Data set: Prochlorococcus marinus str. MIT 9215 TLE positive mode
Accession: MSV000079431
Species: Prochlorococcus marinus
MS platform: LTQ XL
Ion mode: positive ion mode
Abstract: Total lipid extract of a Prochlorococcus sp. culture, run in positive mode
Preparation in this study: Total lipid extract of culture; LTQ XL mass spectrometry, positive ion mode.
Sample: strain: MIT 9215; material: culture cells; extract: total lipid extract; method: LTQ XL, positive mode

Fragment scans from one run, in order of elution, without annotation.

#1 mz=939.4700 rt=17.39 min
strong (>30%): 628.234 627.315
medium (5-30%): 660.247 659.225 629.199
weak (<5%): 661.248 630.299 555.237 554.254

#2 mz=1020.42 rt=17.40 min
strong (>30%): 765.505 465.235 463.167 461.156 437.282
medium (5-30%): 1001.563 793.607 775.506 774.463 773.406 749.487 748.436 747.497 746.631 745.479 740.236 523.571 521.593 464.362 445.407 443.258 427.364 425.234 345.389 343.200 329.342 327.299 325.272 313.226
weak (<5%): 1002.538 791.466 742.211 741.321 673.068 539.223 522.687

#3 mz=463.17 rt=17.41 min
strong (>30%): 445.337 427.259 409.226 363.383 345.378 329.317 327.255 321.280
medium (5-30%): 391.429 297.139 293.254 289.179 287.249 279.325 277.148 273.117 261.044 254.980 235.132 219.235 217.016 208.994 191.072 163.045 149.085
weak (<5%): 408.219 367.087 313.161 309.231 295.240 233.293 201.014 193.077 187.033 181.183 161.078

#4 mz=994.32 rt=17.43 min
strong (>30%): 437.183
medium (5-30%): 749.424 721.398 523.520 465.304 435.256
weak (<5%): 975.613 962.734 891.963 748.611 747.511 719.463 715.301 714.334 647.256 463.177 438.281 419.211 285.301

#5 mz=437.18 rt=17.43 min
strong (>30%): 419.227 211.099 209.198
medium (5-30%): 401.136 383.040 294.823 229.133 193.096 190.984
weak (<5%): 319.252 212.260 137.177 135.055

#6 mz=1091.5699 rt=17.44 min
strong (>30%): 907.445 906.401 628.230
medium (5-30%): 937.360 813.251 795.270 629.237 627.270 612.353 611.304 578.251
weak (<5%): 938.327 889.335 814.365 796.316 659.143 642.271 641.192 624.229 610.273 609.245 579.310 568.294 551.299

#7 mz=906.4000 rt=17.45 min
strong (>30%): 628.256 578.242
medium (5-30%): 629.222 627.647 579.223 569.237 568.194
weak (<5%): 846.352 610.012 596.117

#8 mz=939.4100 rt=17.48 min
strong (>30%): 628.239 627.280
medium (5-30%): 659.237 629.214
weak (<5%): 661.223 660.255 630.301 555.309 554.214

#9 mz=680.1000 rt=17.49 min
strong (>30%): 663.445 661.410
medium (5-30%): 662.425 660.496 651.463 649.292 648.204 647.293 624.453 623.564 622.575 621.424 620.601 619.337 607.393 605.736 591.592 567.422 469.198
weak (<5%): 678.532 664.682 657.304 645.359 633.631 618.650 611.442 594.740 592.410 587.312 560.224 555.482 549.158 494.175 439.318 423.512 420.343

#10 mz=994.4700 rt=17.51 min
strong (>30%): 437.190
medium (5-30%): 749.488 747.411 721.447 714.368 523.541 438.231 435.192
weak (<5%): 975.488 961.565 959.900 719.469 716.315 715.359 647.390 522.822 521.532 465.185 463.297 313.341 285.317

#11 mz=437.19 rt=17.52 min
strong (>30%): 419.137 211.176
medium (5-30%): 401.146 319.300 229.249 209.063 193.033 191.033 137.066
weak (<5%): 383.287 295.011 227.082 135.135 123.078

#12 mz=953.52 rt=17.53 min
strong (>30%): 643.149 625.141
medium (5-30%): 675.203 644.182 626.149 553.284
weak (<5%): 676.267 674.420 554.241

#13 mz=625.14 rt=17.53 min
strong (>30%): 553.212
medium (5-30%): 607.269 593.294 554.157 549.170
weak (<5%): 608.289 581.236 566.240 565.201 521.353

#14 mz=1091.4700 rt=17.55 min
strong (>30%): 906.398 628.249
medium (5-30%): 937.360 907.388 813.315 795.313 641.173 629.255 627.309 611.259 578.257
weak (<5%): 954.333 953.271 814.271 812.541 796.320 659.285 624.193 612.331 609.254 568.317

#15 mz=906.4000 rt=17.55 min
strong (>30%): 628.225 578.183
medium (5-30%): 629.239 627.485 568.227
weak (<5%): 846.470 610.051 596.265 579.303 569.254 534.351 504.354

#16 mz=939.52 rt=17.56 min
strong (>30%): 628.227 627.300
medium (5-30%): 659.227 629.205
weak (<5%): 661.201 660.229 630.243 554.207

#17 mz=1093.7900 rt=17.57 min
strong (>30%): 908.397 907.413 906.402 628.258
medium (5-30%): 938.413 937.386 909.427 814.253 813.290 795.286 630.260 629.231 627.391 612.330 611.297
weak (<5%): 939.310 889.418 815.286 797.305 796.268 659.143 641.274 631.341 624.160 613.304 610.248 609.337 580.251 579.360 578.272

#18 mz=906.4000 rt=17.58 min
strong (>30%): 629.257 628.156 578.211
medium (5-30%): 579.275 569.286 568.211
weak (<5%): 846.349 611.138 610.011 534.269

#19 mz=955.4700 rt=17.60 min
strong (>30%): 643.162 626.198 625.179
medium (5-30%): 676.178 675.217 645.202 644.212 627.283 555.330 554.253 553.327
weak (<5%): 677.320

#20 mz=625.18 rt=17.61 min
strong (>30%): 554.194 553.221
medium (5-30%): 608.277 607.216 594.239 593.216 549.276
weak (<5%): 566.208 565.271 550.407 521.259

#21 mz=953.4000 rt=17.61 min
strong (>30%): 643.131 625.156
medium (5-30%): 675.216 553.223
weak (<5%): 674.419

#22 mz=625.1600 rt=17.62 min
strong (>30%): 553.193
medium (5-30%): 607.259 593.274 549.239
weak (<5%): 566.310 565.152 521.197

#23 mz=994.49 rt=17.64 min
strong (>30%): 437.223
medium (5-30%): 749.544 747.510 721.382 523.511 521.465 465.102 463.277 438.181 436.477 435.210
weak (<5%): 975.498 961.477 960.579 765.475 748.742 722.369 720.569 719.367 716.247 715.161 714.198 647.335 522.466 419.184 313.217 311.274 285.291

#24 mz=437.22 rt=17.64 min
strong (>30%): 211.164 209.094
medium (5-30%): 419.247 319.294 229.248 193.066 191.004
weak (<5%): 401.436 383.314 318.319 294.931 212.160 123.078

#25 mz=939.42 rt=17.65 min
strong (>30%): 628.300 627.299
medium (5-30%): 659.228 629.242
weak (<5%): 661.217 660.250 630.241 555.251 554.234

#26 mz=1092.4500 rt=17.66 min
strong (>30%): 907.408 906.401 628.220
medium (5-30%): 955.405 954.375 938.406 937.347 814.273 813.195 795.282 629.226 627.244 612.338 611.286 578.212
weak (<5%): 956.558 908.444 796.281 659.228 641.198 624.212 610.380 609.343 579.249 568.237

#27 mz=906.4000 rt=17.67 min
strong (>30%): 628.168 578.221
medium (5-30%): 629.275 579.209 569.285 568.280
weak (<5%): 846.403 610.017 596.271 534.173 504.220

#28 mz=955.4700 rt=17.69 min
strong (>30%): 643.177 626.231 625.216
medium (5-30%): 675.151 645.224 644.220 627.190 554.210 553.251
weak (<5%): 676.159 555.271

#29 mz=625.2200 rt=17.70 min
strong (>30%): 554.196 553.211
medium (5-30%): 608.260 607.257 593.200 549.259
weak (<5%): 594.229 566.217 565.201 550.290 521.242

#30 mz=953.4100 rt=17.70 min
strong (>30%): 643.127 625.122
medium (5-30%): 553.249
weak (<5%): 675.369 674.691
